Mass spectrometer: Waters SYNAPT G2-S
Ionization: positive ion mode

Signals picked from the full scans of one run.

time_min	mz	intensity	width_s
4.14	459.091	1.9e3	4
4.14	485.117	1.4e3	5
4.14	309.086	1.3e3	5
4.14	261.112	1.1e3	5
4.14	177.164	9.6e2	5
4.14	372.968	8.1e2	11
4.14	460.216	5.7e2	4
4.14	283.059	5.0e2	4
4.14	221.154	3.3e2	20
4.15	229.122	1.5e3	5
4.15	220.169	1.5e3	5
4.15	411.198	9.0e2	4
4.15	164.107	7.9e2	5
4.15	196.954	5.3e2	67
4.15	193.123	4.8e2	14
4.15	251.126	3.8e2	11
4.15	322.128	3.7e2	4
4.17	325.151	5.2e3	5
4.17	308.147	4.3e3	5
4.17	240.160	2.1e3	5
4.17	280.152	1.3e3	5
4.17	165.127	6.2e2	9
4.17	231.076	6.0e2	4
4.17	235.131	5.1e2	7
4.17	233.079	4.6e2	5
4.17	337.018	3.5e2	18
4.19	268.154	1.2e3	6
4.19	136.922	4.1e2	19
4.19	411.162	3.7e2	7
4.19	151.075	3.6e2	7
4.20	351.016	1.2e3	28
4.20	151.112	7.5e2	5
4.20	357.004	7.1e2	12
4.20	647.270	5.6e2	4
4.20	250.144	5.5e2	5
4.20	290.137	3.9e2	11
4.22	299.103	2.1e3	4
4.22	122.027	7.6e2	5
4.22	164.037	7.4e2	4
4.24	372.237	4.2e3	8
4.24	271.060	2.2e3	41
4.24	251.162	1.5e3	6
4.24	175.148	4.6e2	12
4.24	152.107	2.9e2	5
4.24	337.026	2.6e2	12
4.26	223.094	4.7e2	5
4.26	403.139	3.8e2	6
4.26	321.169	3.3e2	6
4.26	144.102	2.7e2	10
4.27	240.102	1.5e3	4
4.27	133.101	8.9e2	10
4.27	198.112	4.3e2	5
4.29	407.167	4.6e3	6
4.29	173.133	1.7e3	7
4.29	135.079	3.6e2	8
4.31	191.143	4.3e3	6
4.31	209.153	1.4e3	5
4.31	485.191	1.2e3	5
4.31	423.137	1.2e3	8
4.31	367.174	1.0e3	5
4.31	394.222	7.9e2	5
4.31	385.184	6.7e2	9
4.31	131.086	6.5e2	8
4.31	109.065	6.4e2	6
4.31	109.102	4.4e2	8
4.34	308.146	5.2e3	5
4.34	237.146	1.4e3	6
4.34	195.137	9.1e2	8
4.34	293.135	7.5e2	5
4.34	301.071	6.8e2	7
4.34	130.051	5.7e2	5
4.34	231.138	5.7e2	5
4.34	270.170	4.8e2	6
4.34	145.101	4.1e2	16
4.34	149.096	3.6e2	17
4.34	179.106	3.5e2	9
4.34	163.112	3.4e2	6
4.35	207.101	8.1e2	8
4.35	167.107	7.5e2	6
4.35	250.144	5.0e2	6
4.35	272.063	4.2e2	27
4.35	249.110	3.0e2	14
4.35	233.118	2.9e2	14
4.35	447.089	2.9e2	13
4.35	175.111	2.6e2	9
4.35	280.096	2.5e2	26
4.37	268.154	1.2e3	7
4.37	379.137	9.3e2	5
4.37	151.112	7.0e2	6
4.37	294.133	4.9e2	7
4.37	768.277	3.2e2	11
4.39	299.127	1.2e3	5
4.39	286.106	7.1e2	4
4.39	290.136	6.1e2	4
4.39	281.116	5.4e2	4
4.39	280.151	4.9e2	4
4.39	163.076	3.9e2	4
4.40	1024.964	9.3e2	8
4.40	527.046	2.5e2	12
4.42	275.091	3.7e2	4
4.44	299.055	7.5e3	5
4.44	259.096	5.9e2	3
4.44	497.068	5.8e2	4
4.46	720.410	9.0e2	5
4.46	1025.467	8.3e2	8
4.47	223.094	6.7e2	8
4.47	227.070	6.0e2	4
4.47	177.025	2.5e2	4
4.49	277.047	4.5e3	5
4.49	325.212	2.8e3	5
4.49	239.059	1.3e3	5
4.49	339.018	9.5e2	4
4.49	267.120	8.8e2	5
4.49	199.075	8.7e2	4
4.49	147.010	7.4e2	5
4.49	165.091	6.8e2	8
4.49	235.133	3.7e2	31
4.49	279.156	3.5e2	14
4.51	412.142	7.1e3	5
4.51	364.139	2.4e3	5
4.51	322.126	1.6e3	4
4.51	372.237	1.4e3	5
4.51	396.112	1.4e3	6
4.51	265.142	1.2e3	14
4.51	458.199	1.1e3	4
4.51	188.107	1.1e3	4
4.51	236.110	1.0e3	5
4.51	299.128	8.7e2	6
4.51	156.015	6.3e2	4
4.51	173.083	5.7e2	4
4.51	267.157	4.1e2	5
4.51	151.075	3.9e2	6
4.51	594.335	3.9e2	11
4.51	362.198	2.9e2	8
4.51	229.121	2.5e2	7
4.52	257.080	4.5e3	3
4.52	247.132	4.5e2	7
4.52	826.501	4.0e2	4
4.52	785.001	2.8e2	12
4.54	281.117	4.6e2	7
4.54	1079.458	3.3e2	8
4.54	174.091	2.6e2	13
4.56	345.189	5.0e2	11
4.56	785.403	3.8e2	9
4.58	1060.486	2.0e3	8
4.58	353.064	9.1e2	6
4.58	363.137	6.0e2	5
4.58	251.162	2.8e2	16
4.60	226.144	2.5e3	6
4.60	232.180	1.4e3	5
4.60	276.170	8.7e2	5
4.60	1071.475	5.6e2	8
4.60	194.118	4.6e2	7
4.60	151.112	4.3e2	9
4.60	232.990	3.6e2	5
4.60	163.112	3.4e2	14
4.60	1069.496	3.3e2	9
4.62	406.185	2.2e3	6
4.62	266.137	2.1e3	5
4.62	237.149	4.7e2	11
4.62	109.102	4.2e2	8
4.62	297.169	4.1e2	7
4.62	263.089	3.8e2	6
4.64	150.092	1.1e3	5
4.64	221.154	3.0e2	31
4.66	799.176	4.8e2	5
4.66	253.177	4.8e2	7
4.66	136.922	3.6e2	16
4.69	285.075	2.4e3	6
4.69	256.155	4.3e2	4
4.69	367.176	2.9e2	8
4.71	467.094	1.3e3	5
4.71	175.148	7.9e2	5
4.71	144.992	6.4e2	74
4.71	193.159	5.8e2	4
4.71	181.122	4.3e2	15
4.72	201.148	1.3e3	4
4.72	399.162	1.0e3	5
4.72	447.092	9.4e2	5
4.72	314.139	6.3e2	5
4.72	409.182	5.9e2	6
4.72	165.127	5.3e2	5
4.72	304.115	4.8e2	4
4.72	233.151	4.7e2	9
4.72	183.138	3.8e2	4
4.72	123.117	3.7e2	6
4.76	279.093	1.2e3	198
4.76	413.263	3.0e2	8
4.78	239.059	1.6e3	5
4.78	287.055	1.4e3	5
4.78	323.183	9.6e2	5
4.78	223.094	7.1e2	6
4.78	253.154	6.9e2	6
4.78	299.091	5.2e2	5
4.78	349.135	3.9e2	4
4.78	447.088	3.3e2	8
4.78	527.047	2.9e2	23
4.79	327.122	1.7e3	4
4.79	249.147	7.8e2	4
4.79	397.125	7.2e2	4
